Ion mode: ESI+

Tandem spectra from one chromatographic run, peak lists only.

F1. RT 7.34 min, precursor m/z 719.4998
#mz INTENSITY
109.0662 3
225.1701 4
265.1601 4
311.2921 3
312.2962 3
517.2820 4
537.0969 6
578.5072 3
635.4125 3
669.4049 3
699.4302 4
716.4453 4
717.5018 4
719.4946 100

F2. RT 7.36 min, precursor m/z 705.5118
#mz INTENSITY
113.0588 4
218.9061 4
311.2946 11
384.3857 5
423.3033 4
477.9166 6
486.0940 5
517.3761 4
589.3660 4
593.8372 5
690.9908 5
703.1113 7
703.4549 5
705.5170 100

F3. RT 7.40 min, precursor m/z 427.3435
#mz INTENSITY
113.0274 6
123.1123 4
133.1018 3
141.0710 3
158.1005 3
205.0981 5
225.1275 3
239.0907 4
310.2717 3
313.1951 4
351.2581 4
393.3450 3
425.2961 5
427.3393 100

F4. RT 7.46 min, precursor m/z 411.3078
#mz INTENSITY
119.0852 5
172.1263 6
175.0121 6
177.0094 9
285.0622 6
295.2440 8
309.1024 6
360.1608 8
367.0780 5
369.0069 10
409.5039 7
411.3062 100

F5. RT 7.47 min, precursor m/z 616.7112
#mz INTENSITY
89.0591 23
228.9135 22
245.9280 20
246.9202 44
247.9352 34
289.9453 20
309.9521 26
311.2941 25
331.9495 29
540.0059 48
558.0135 41
613.4158 37
613.8889 25
616.7049 100

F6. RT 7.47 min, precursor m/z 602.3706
#mz INTENSITY
87.0425 9
144.0768 9
221.1178 11
232.0920 10
287.2713 9
303.1701 9
311.2934 30
313.3115 10
331.2089 10
409.2872 10
427.2261 14
433.1972 10
599.3931 32
602.3694 100

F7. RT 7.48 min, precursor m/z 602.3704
#mz INTENSITY
89.0588 9
197.1138 7
301.1491 7
311.2911 24
331.0345 7
351.0470 6
497.3378 8
547.3687 7
598.8524 7
598.9088 6
599.3755 6
600.4237 7
600.7230 10
602.3708 100

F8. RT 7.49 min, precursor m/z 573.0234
#mz INTENSITY
80.9466 40
102.0702 43
182.9943 39
220.1425 35
254.1544 56
265.0326 49
311.2957 100
312.2983 45
412.8948 33
540.3896 54
569.3792 42
571.3535 57
571.4024 46
573.0235 54

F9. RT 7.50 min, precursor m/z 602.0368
#mz INTENSITY
89.0628 8
177.1255 13
188.1012 10
204.0377 9
205.1036 9
265.1448 10
311.2996 33
382.9279 11
429.3275 10
461.0956 11
523.3267 12
586.7200 10
600.3930 9
602.0333 100

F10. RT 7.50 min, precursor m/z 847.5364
#mz INTENSITY
144.0762 9
177.0929 8
311.2924 9
328.2056 8
378.2277 8
391.2314 7
428.2769 7
575.4543 8
670.6937 8
687.9008 10
773.0463 16
837.0371 9
845.5488 27
847.5327 100

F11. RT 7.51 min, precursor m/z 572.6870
#mz INTENSITY
177.1072 5
221.1340 6
232.1322 9
254.1466 5
311.2946 25
404.7604 6
471.2939 5
501.2822 5
543.3362 6
569.3369 5
569.3886 25
569.8859 8
570.4079 22
572.6839 100

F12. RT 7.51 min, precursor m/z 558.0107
#mz INTENSITY
82.0264 13
87.0450 14
166.0907 12
188.1015 14
247.1662 12
301.1664 16
311.2957 36
312.2941 14
333.1856 13
369.2698 13
429.7952 12
481.8601 13
539.7552 14
558.0176 100

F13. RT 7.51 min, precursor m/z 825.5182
#mz INTENSITY
133.0874 8
197.0542 8
233.0650 8
311.2892 13
380.1496 8
421.3057 11
445.2957 8
465.1075 9
649.9507 8
708.8243 8
815.0500 18
823.5525 29
823.5912 27
825.5205 100

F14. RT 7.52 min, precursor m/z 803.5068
#mz INTENSITY
89.0650 8
133.0880 16
142.0238 7
166.0868 7
221.1313 7
271.1719 6
311.2940 25
337.2574 7
416.0880 6
431.7824 6
799.5067 9
801.0338 24
801.5291 25
803.5079 100

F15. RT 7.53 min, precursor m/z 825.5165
#mz INTENSITY
80.0527 9
101.0571 10
177.1124 10
193.0912 9
311.2987 32
312.2895 19
409.8049 8
500.3387 11
518.3422 9
662.4033 8
821.5883 12
822.5344 18
823.0510 11
825.5214 100

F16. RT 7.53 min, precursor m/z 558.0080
#mz INTENSITY
190.1129 6
240.1905 9
276.1509 8
301.1677 8
311.2939 11
312.2910 6
321.2371 6
347.2509 7
349.1887 6
419.2813 7
431.1187 7
555.2762 6
556.3904 11
558.0055 100

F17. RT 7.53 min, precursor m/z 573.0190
#mz INTENSITY
159.1202 14
189.1001 13
211.2097 10
263.9183 11
311.2607 15
311.2849 23
363.0056 15
385.2204 12
475.9221 15
569.4061 21
569.8738 20
570.3854 13
570.4305 22
573.0226 100

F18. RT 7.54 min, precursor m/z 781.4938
#mz INTENSITY
133.0869 6
172.0459 5
221.1372 7
234.1389 5
311.2989 27
313.2602 5
397.2544 5
738.9927 5
777.4991 6
777.5669 6
779.0211 5
779.0812 6
779.5076 14
781.4944 100

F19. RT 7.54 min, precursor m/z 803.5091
#mz INTENSITY
169.1086 8
184.0375 9
191.0046 8
200.1354 9
231.0199 9
272.2650 8
311.2994 44
312.2942 10
434.3161 8
539.3889 8
622.2092 9
799.3791 8
801.7379 8
803.5089 100

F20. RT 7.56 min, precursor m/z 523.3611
#mz INTENSITY
80.0554 13
99.1176 8
149.0928 6
150.0130 6
211.0962 8
283.2643 9
300.2173 7
311.3033 6
314.2694 13
359.0176 7
521.2953 12
521.3503 33
521.4669 7
523.3634 100

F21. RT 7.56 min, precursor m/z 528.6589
#mz INTENSITY
81.0326 11
135.1179 14
196.0882 17
237.1048 12
251.0050 11
265.1499 15
469.3727 14
491.2505 13
525.3404 11
525.3884 26
525.8429 27
526.3798 26
526.8573 12
528.6565 100

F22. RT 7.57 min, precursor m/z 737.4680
#mz INTENSITY
177.1156 6
198.9818 6
210.1128 5
215.1301 6
311.2974 22
311.3286 5
312.3030 8
331.7109 7
358.1166 5
677.0702 5
734.9653 10
735.4475 7
735.5162 6
737.4643 100

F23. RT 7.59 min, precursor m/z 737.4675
#mz INTENSITY
87.0453 5
144.0750 8
250.1138 6
265.1506 7
311.2931 36
312.3096 12
483.7014 7
727.4493 6
733.9793 6
734.4688 10
734.9792 18
735.4509 9
735.5330 8
737.4725 100

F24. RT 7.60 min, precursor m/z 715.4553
#mz INTENSITY
133.0906 6
265.1681 6
311.2957 13
312.2999 12
394.9737 7
421.2839 5
443.3817 6
475.0970 6
522.2545 5
629.2492 5
686.4977 7
712.9878 8
713.4659 8
715.4588 100

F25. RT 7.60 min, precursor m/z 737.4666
#mz INTENSITY
101.0701 7
307.1588 6
311.2920 23
312.2917 6
389.2246 5
403.2345 6
415.1831 6
532.3862 7
651.8885 8
721.4921 6
734.5186 13
734.9905 12
735.5079 9
737.4686 100

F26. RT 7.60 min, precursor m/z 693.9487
#mz INTENSITY
184.0741 58
197.1215 32
311.2996 100
312.2972 56
347.1938 27
469.2632 37
493.3059 25
564.9741 28
572.6802 27
637.1467 27
680.4022 36
690.4828 34
691.4304 33
691.5020 25

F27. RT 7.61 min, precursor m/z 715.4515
#mz INTENSITY
121.1095 13
243.1560 9
312.2984 19
333.2507 12
399.3394 14
459.2986 12
525.9476 14
537.3000 16
542.3669 11
545.3485 10
624.0126 12
712.5315 11
712.9657 26
715.4592 100

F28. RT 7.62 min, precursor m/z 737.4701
#mz INTENSITY
124.0820 13
125.0939 9
243.1551 11
297.1197 11
311.2895 16
387.2829 15
514.2821 11
534.3501 11
569.4088 11
688.3219 11
689.2781 12
734.4501 11
735.4381 10
737.4695 100

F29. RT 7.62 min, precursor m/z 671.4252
#mz INTENSITY
117.0894 7
131.0747 8
209.0412 7
217.1000 7
311.3002 32
313.2950 7
355.3134 8
359.2244 7
425.3611 11
428.2637 9
496.2913 7
538.7982 8
636.9723 7
671.4250 100

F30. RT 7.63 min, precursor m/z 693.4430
#mz INTENSITY
134.9989 3
170.9441 4
221.1384 3
311.2952 8
312.3019 11
517.2958 4
659.4192 7
682.4564 7
689.4698 4
690.4470 5
690.4920 4
690.9542 6
691.4799 7
693.4407 100
